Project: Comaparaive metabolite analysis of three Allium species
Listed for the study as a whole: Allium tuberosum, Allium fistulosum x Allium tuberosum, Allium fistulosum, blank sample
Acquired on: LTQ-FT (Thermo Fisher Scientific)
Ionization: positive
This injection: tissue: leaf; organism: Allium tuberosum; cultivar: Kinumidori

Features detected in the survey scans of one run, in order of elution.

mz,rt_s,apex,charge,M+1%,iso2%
811.437,2080,3.1e4,-,-,-
1004.543,2080,2.7e4,-,-,-
419.442,2080,2.4e4,-,-,-
611.168,2080,1.9e4,-,-,-
540.604,2080,1.3e4,-,-,-
1017.547,2082,7.8e4,2,190,-
1338.707,2082,7.3e4,3,133,-
1339.475,2082,4.3e4,-,-,-
1339.811,2082,2.3e4,-,-,-
1017.298,2082,1.7e4,-,-,-
1339.189,2082,1.7e4,-,-,-
815.227,2082,1.6e4,-,-,-
1005.042,2082,1.5e4,-,-,-
1340.145,2082,1.2e4,-,-,-
1004.068,2084,6.9e4,-,-,-
223.064,2084,6.4e4,-,-,-
814.239,2084,4.4e4,1,69,-
1004.291,2084,3.2e4,2,111,-
1357.063,2084,3.1e4,-,-,-
1004.849,2084,1.7e4,-,-,-
227.983,2084,1.6e4,-,-,-
389.117,2084,1.4e4,-,-,-
1018.081,2084,1.3e4,-,-,-
242.074,2086,4.8e4,-,-,-
378.040,2086,3.6e4,-,-,-
1340.761,2086,2.4e4,-,-,-
415.018,2086,2.0e4,-,-,-
284.098,2086,1.8e4,-,-,-
1004.751,2086,1.2e4,-,-,-
810.381,2087,4.0e4,-,-,-
1338.373,2087,3.1e4,-,-,-
315.089,2087,2.8e4,-,-,-
269.809,2087,2.4e4,-,-,-
378.029,2087,2.0e4,-,-,-
380.024,2087,1.4e4,-,-,-
551.425,2087,1.4e4,-,-,-
264.090,2089,5.8e4,-,-,-
249.206,2089,3.6e4,-,-,-
382.029,2089,2.4e4,-,-,-
1341.093,2089,1.4e4,-,-,-
228.196,2091,5.9e4,-,-,-
297.082,2091,1.8e4,-,-,-
1139.652,2091,1.5e4,-,-,-
961.794,2091,1.2e4,-,-,-
538.149,2092,1.5e4,-,-,-
409.031,2092,1.5e4,-,-,-
228.196,2096,6.6e4,-,-,-
242.074,2096,4.9e4,-,-,-
810.935,2096,4.9e4,-,-,-
266.233,2096,3.0e4,-,-,-
282.096,2096,1.3e4,-,-,-
376.032,2098,3.1e4,-,-,-
1102.668,2098,1.3e4,-,-,-
535.052,2100,2.6e4,-,-,-
359.749,2101,1.9e4,-,-,-
1124.683,2103,2.1e4,-,-,-
559.215,2105,4.0e4,-,-,-
142.097,2105,2.8e4,-,-,-
325.042,2105,2.5e4,-,-,-
391.284,2105,1.7e4,-,-,-
465.127,2105,1.4e4,-,-,-
223.064,2106,5.8e4,-,-,-
1101.666,2106,1.7e4,-,-,-
489.037,2108,2.7e4,-,-,-
714.551,2108,2.0e4,-,-,-
579.118,2108,1.9e4,-,-,-
242.074,2110,5.1e4,1,20,-
536.049,2110,1.6e4,-,-,-
142.097,2112,3.1e4,-,-,-
282.103,2112,1.5e4,-,-,-
378.039,2113,3.6e4,-,-,-
243.071,2115,5.3e4,-,-,-
389.105,2115,1.3e4,-,-,-
559.254,2117,1.7e4,-,-,-
359.745,2119,2.2e4,-,-,-
1101.733,2119,1.2e4,-,-,-
463.140,2119,1.2e4,-,-,-
264.090,2121,6.2e4,-,-,-
633.977,2121,1.5e4,-,-,-
1202.194,2123,2.3e4,-,-,-
1215.591,2123,2.3e4,-,-,-
224.009,2123,1.4e4,-,-,-
318.090,2124,1.2e4,-,-,-
608.072,2126,5.4e4,-,-,-
1201.399,2126,5.3e4,-,-,-
325.042,2126,4.1e4,-,-,-
342.068,2126,3.6e4,-,-,-
535.052,2126,2.3e4,-,-,-
609.310,2126,2.1e4,-,-,-
1215.881,2128,7.7e4,-,-,-
972.104,2128,5.9e4,-,-,-
1214.877,2128,4.9e4,-,-,-
1202.112,2128,4.0e4,-,-,-
1201.861,2128,3.1e4,-,-,-
415.018,2128,2.2e4,-,-,-
359.749,2128,2.0e4,-,-,-
1201.608,2128,1.9e4,3,124,-
1028.092,2128,1.8e4,-,-,-
380.024,2128,1.4e4,-,-,-
378.029,2130,2.5e4,-,-,-
812.420,2130,2.2e4,-,-,-
1215.337,2130,2.0e4,2,98,-
810.343,2130,1.9e4,-,-,-
973.106,2132,6.6e4,-,-,-
972.881,2132,1.8e4,-,-,-
222.016,2134,1.2e4,-,-,-
223.064,2136,7.2e4,-,-,-
962.044,2136,5.9e4,2,76,-
962.296,2136,5.5e4,-,-,-
376.032,2136,2.3e4,-,-,-
242.074,2140,4.8e4,-,-,-
283.100,2141,2.4e4,-,-,-
682.090,2141,2.4e4,-,-,-
236.184,2143,5.0e4,-,-,-
243.071,2143,4.6e4,-,-,-
983.088,2144,1.6e4,-,-,-
554.175,2144,1.5e4,-,-,-
223.064,2146,4.7e4,-,-,-
489.037,2146,2.3e4,-,-,-
811.381,2146,2.0e4,-,-,-
608.061,2146,1.4e4,-,-,-
235.183,2148,4.3e4,-,-,-
297.082,2148,2.1e4,-,-,-
391.284,2148,1.7e4,-,-,-
609.240,2148,1.5e4,-,-,-
1101.660,2148,1.2e4,-,-,-
812.419,2151,2.2e4,-,-,-
714.552,2151,1.6e4,-,-,-
541.281,2153,3.5e4,-,-,-
198.185,2153,1.7e4,-,-,-
810.968,2153,1.2e4,-,-,-
558.920,2155,2.9e4,-,-,-
227.983,2155,1.6e4,-,-,-
236.184,2157,6.0e4,-,-,-
269.812,2157,1.8e4,-,-,-
539.628,2157,1.7e4,-,-,-
578.813,2157,1.3e4,-,-,-
775.535,2157,1.2e4,-,-,-
224.012,2159,7.0e4,-,-,-
419.190,2161,1.6e4,-,-,-
625.275,2161,1.6e4,-,-,-
464.134,2161,1.3e4,-,-,-
224.012,2163,6.3e4,-,-,-
539.617,2165,2.0e4,-,-,-
568.428,2167,2.2e4,-,-,-
376.042,2168,4.8e4,-,-,-
480.157,2168,3.2e4,-,-,-
470.357,2168,1.5e4,-,-,-
239.212,2168,1.3e4,-,-,-
215.848,2170,1.4e4,-,-,-
269.809,2170,1.4e4,-,-,-
541.281,2172,3.4e4,-,-,-
554.176,2172,2.3e4,-,-,-
142.097,2172,2.2e4,-,-,-
224.012,2174,5.6e4,-,-,-
539.622,2174,2.0e4,-,-,-
380.023,2176,1.2e4,-,-,-
378.025,2178,2.7e4,-,-,-
315.086,2178,2.3e4,-,-,-
818.413,2178,2.1e4,-,-,-
811.374,2178,1.9e4,-,-,-
249.206,2179,4.8e4,-,-,-
241.074,2179,3.8e4,-,-,-
409.031,2179,1.9e4,-,-,-
317.090,2181,6.4e4,-,-,-
359.749,2181,1.6e4,-,-,-
539.628,2181,1.4e4,-,-,-
1102.667,2181,1.3e4,-,-,-
315.089,2183,3.1e4,-,-,-
537.150,2185,4.6e4,-,-,-
628.195,2185,2.4e4,-,-,-
380.036,2185,2.1e4,-,-,-
1120.729,2185,1.5e4,-,-,-
559.254,2185,1.4e4,-,-,-
318.089,2185,1.4e4,-,-,-
381.035,2187,4.1e4,-,-,-
376.032,2187,2.5e4,-,-,-
759.573,2187,2.0e4,-,-,-
558.585,2189,3.0e4,-,-,-
142.098,2189,2.1e4,-,-,-
235.184,2189,1.3e4,-,-,-
617.420,2190,5.5e4,1,41,-
559.215,2190,3.8e4,-,-,-
465.127,2190,2.3e4,-,-,-
389.117,2190,1.8e4,-,-,-
342.068,2192,1.4e4,-,-,-
389.106,2192,1.2e4,-,-,-
552.428,2197,1.2e4,-,-,-
810.875,2200,3.5e4,2,60,-
224.012,2202,4.4e4,-,-,-
435.063,2202,3.8e4,-,-,-
1124.678,2202,3.6e4,-,-,-
857.168,2202,2.7e4,-,-,-
253.076,2202,1.3e4,-,-,-
658.163,2203,8.3e4,2,87,-
387.180,2203,8.1e4,-,-,-
995.452,2203,7.0e4,1,67,-
762.210,2203,4.2e4,-,-,-
394.037,2203,3.6e4,-,-,-
142.097,2203,3.1e4,-,-,-
404.206,2203,2.5e4,-,-,-
764.207,2205,4.3e4,-,-,-
628.212,2205,3.2e4,-,-,-
1495.660,2205,2.4e4,-,-,-
235.179,2207,3.1e4,-,-,-
227.983,2210,1.8e4,-,-,-
1139.650,2210,1.8e4,-,-,-
249.201,2210,1.5e4,-,-,-
380.022,2210,1.3e4,-,-,-
253.092,2210,1.2e4,-,-,-
349.131,2211,3.8e4,-,-,-
266.235,2211,2.8e4,-,-,-
280.248,2213,7.8e4,-,-,-
294.264,2213,3.3e4,-,-,-
271.188,2213,2.5e4,-,-,-
224.012,2214,6.0e4,-,-,-
357.014,2214,3.2e4,-,-,-
266.229,2214,1.3e4,-,-,-
236.184,2216,4.7e4,-,-,-
818.915,2218,2.1e4,-,-,-
810.933,2219,4.2e4,2,58,-
677.375,2219,2.4e4,-,-,-
297.082,2219,2.3e4,-,-,-
1092.317,2219,2.2e4,-,-,-
810.399,2221,7.5e4,-,-,-
1105.298,2221,2.6e4,2,167,-
578.311,2221,2.5e4,-,-,-
315.088,2221,2.5e4,-,-,-
1092.066,2221,2.4e4,2,95,-
1455.756,2221,1.9e4,3,173,-
380.026,2221,1.2e4,-,-,-
235.182,2222,4.8e4,-,-,-
541.281,2222,3.4e4,-,-,-
1105.547,2222,3.1e4,2,108,-
308.000,2222,2.5e4,-,-,-
845.317,2222,2.4e4,-,-,-
812.417,2222,2.1e4,-,-,-
336.968,2222,1.8e4,-,-,-
810.845,2222,1.6e4,-,-,-
1456.752,2222,1.4e4,-,-,-
607.264,2222,1.4e4,-,-,-
518.324,2224,7.5e4,-,-,-
316.285,2224,2.7e4,-,-,-
378.029,2224,1.9e4,-,-,-
359.744,2224,1.6e4,-,-,-
198.185,2224,1.2e4,-,-,-
1147.079,2226,2.1e4,-,-,-
811.388,2226,1.7e4,-,-,-
612.289,2226,1.6e4,-,-,-
702.214,2226,1.5e4,-,-,-
235.174,2227,1.3e4,-,-,-
818.413,2229,2.0e4,-,-,-
338.109,2229,1.4e4,-,-,-
628.213,2229,1.4e4,-,-,-
380.042,2229,1.2e4,-,-,-
489.036,2231,2.1e4,-,-,-
215.849,2231,1.5e4,-,-,-
538.148,2231,1.3e4,-,-,-
578.812,2233,1.3e4,-,-,-
282.101,2233,1.3e4,-,-,-
480.157,2236,3.3e4,-,-,-
224.186,2238,1.2e4,-,-,-
617.420,2240,4.7e4,1,49,-
1119.726,2242,4.1e4,1,35,-
266.234,2242,4.0e4,-,-,-
198.185,2242,1.7e4,-,-,-
376.043,2244,4.3e4,-,-,-
537.149,2249,4.9e4,-,-,-
810.885,2249,3.0e4,-,-,-
558.920,2249,2.4e4,-,-,-
237.044,2255,1.9e4,-,-,-
389.103,2255,1.3e4,-,-,-
315.096,2257,4.6e4,-,-,-
962.796,2257,2.6e4,-,-,-
810.375,2259,4.4e4,-,-,-
518.324,2260,4.2e4,-,-,-
359.747,2260,1.9e4,-,-,-
578.813,2260,1.4e4,-,-,-
464.134,2262,2.7e4,-,-,-
309.998,2262,2.5e4,-,-,-
359.750,2262,2.2e4,-,-,-
539.617,2262,2.2e4,-,-,-
224.012,2264,6.3e4,-,-,-
1101.662,2264,1.4e4,-,-,-
961.794,2270,2.2e4,-,-,-
269.808,2270,1.4e4,-,-,-
317.096,2270,1.4e4,-,-,-
465.127,2271,2.7e4,-,-,-
419.191,2271,1.7e4,-,-,-
1133.742,2271,1.7e4,-,-,-
541.281,2273,4.4e4,-,-,-
463.137,2273,1.9e4,-,-,-
315.082,2273,1.3e4,-,-,-
142.097,2275,2.1e4,-,-,-
555.175,2275,1.5e4,-,-,-
249.206,2277,4.3e4,-,-,-
378.043,2277,1.5e4,-,-,-
241.074,2281,1.7e4,-,-,-
541.281,2282,3.6e4,-,-,-
613.165,2282,1.5e4,-,-,-
376.042,2284,5.2e4,-,-,-
812.420,2284,2.8e4,-,-,-
376.032,2284,2.5e4,-,-,-
609.240,2284,1.8e4,1,55,-
415.018,2284,1.7e4,-,-,-
810.378,2286,4.0e4,1,46,-
539.620,2288,1.7e4,-,-,-
264.090,2288,1.7e4,-,-,-
343.266,2288,1.6e4,-,-,-
419.191,2288,1.6e4,-,-,-
540.939,2290,2.1e4,-,-,-
269.812,2290,1.8e4,-,-,-
963.049,2290,1.6e4,-,-,-
198.185,2290,1.4e4,-,-,-
538.149,2292,1.7e4,-,-,-
390.111,2293,7.2e4,1,20,-
142.097,2293,2.1e4,-,-,-
607.347,2293,1.4e4,-,-,-
309.998,2297,2.0e4,-,-,-
241.074,2297,1.7e4,-,-,-
1118.726,2299,5.7e4,-,-,-
315.087,2299,3.0e4,-,-,-
378.029,2299,1.8e4,-,-,-
556.172,2299,1.4e4,-,-,-
962.546,2301,3.6e4,-,-,-
568.427,2301,3.3e4,-,-,-
297.082,2301,3.1e4,-,-,-
236.184,2302,6.6e4,-,-,-
625.358,2302,1.6e4,-,-,-
558.586,2304,3.6e4,-,-,-
239.212,2304,1.2e4,-,-,-
702.214,2304,1.2e4,-,-,-
376.043,2308,4.8e4,-,-,-
308.001,2308,2.7e4,-,-,-
389.104,2308,1.3e4,-,-,-
237.044,2310,2.5e4,-,-,-
578.814,2310,1.4e4,-,-,-
555.175,2311,1.6e4,-,-,-
269.813,2311,1.4e4,-,-,-
357.014,2313,3.2e4,-,-,-
965.288,2313,2.2e4,-,-,-
591.187,2315,3.4e4,-,-,-
1495.668,2315,1.7e4,-,-,-
482.154,2317,1.3e4,-,-,-
142.097,2318,1.8e4,-,-,-
378.028,2318,1.7e4,-,-,-
224.012,2321,5.3e4,-,-,-
389.105,2323,1.6e4,-,-,-
142.097,2325,2.1e4,-,-,-
317.090,2326,7.8e4,-,-,-
552.428,2326,1.9e4,-,-,-
359.746,2326,1.7e4,-,-,-
810.470,2326,1.5e4,-,-,-
224.012,2328,7.1e4,-,-,-
539.616,2328,1.7e4,-,-,-
227.983,2330,1.9e4,-,-,-
568.192,2330,1.4e4,-,-,-
269.809,2331,1.3e4,-,-,-
540.938,2333,2.0e4,-,-,-
702.214,2335,1.4e4,-,-,-
540.947,2337,8.2e4,-,-,-
551.425,2337,3.4e4,-,-,-
609.240,2337,1.7e4,-,-,-
625.276,2337,1.4e4,-,-,-
578.813,2338,1.4e4,-,-,-
359.750,2340,1.9e4,-,-,-
630.191,2342,1.5e4,-,-,-
236.184,2346,7.0e4,-,-,-
1102.667,2346,1.4e4,-,-,-
198.185,2346,1.3e4,-,-,-
478.293,2348,8.5e4,1,20,-
615.405,2348,6.7e4,1,32,-
810.377,2348,4.0e4,-,-,-
309.998,2348,2.5e4,-,-,-
378.025,2348,2.3e4,-,-,-
810.902,2349,7.7e4,-,-,-
539.619,2349,1.9e4,-,-,-
563.055,2349,1.3e4,-,-,-
537.141,2349,1.2e4,-,-,-
249.206,2353,3.9e4,-,-,-
382.029,2353,2.9e4,-,-,-
1101.666,2353,1.8e4,-,-,-
642.210,2353,1.5e4,-,-,-
380.025,2353,1.3e4,-,-,-
540.947,2355,7.6e4,-,-,-
315.089,2355,3.6e4,-,-,-
811.385,2355,1.5e4,-,-,-
541.616,2356,1.6e4,-,-,-
359.741,2356,1.3e4,-,-,-
378.029,2358,2.1e4,-,-,-
269.813,2358,1.3e4,-,-,-
613.165,2358,1.2e4,-,-,-
297.082,2360,3.1e4,-,-,-
539.628,2360,2.2e4,-,-,-
309.998,2360,2.0e4,-,-,-
235.183,2362,4.5e4,-,-,-
555.175,2362,1.6e4,-,-,-
390.112,2365,7.8e4,-,-,-
810.844,2365,1.5e4,2,59,-
391.284,2365,1.5e4,-,-,-
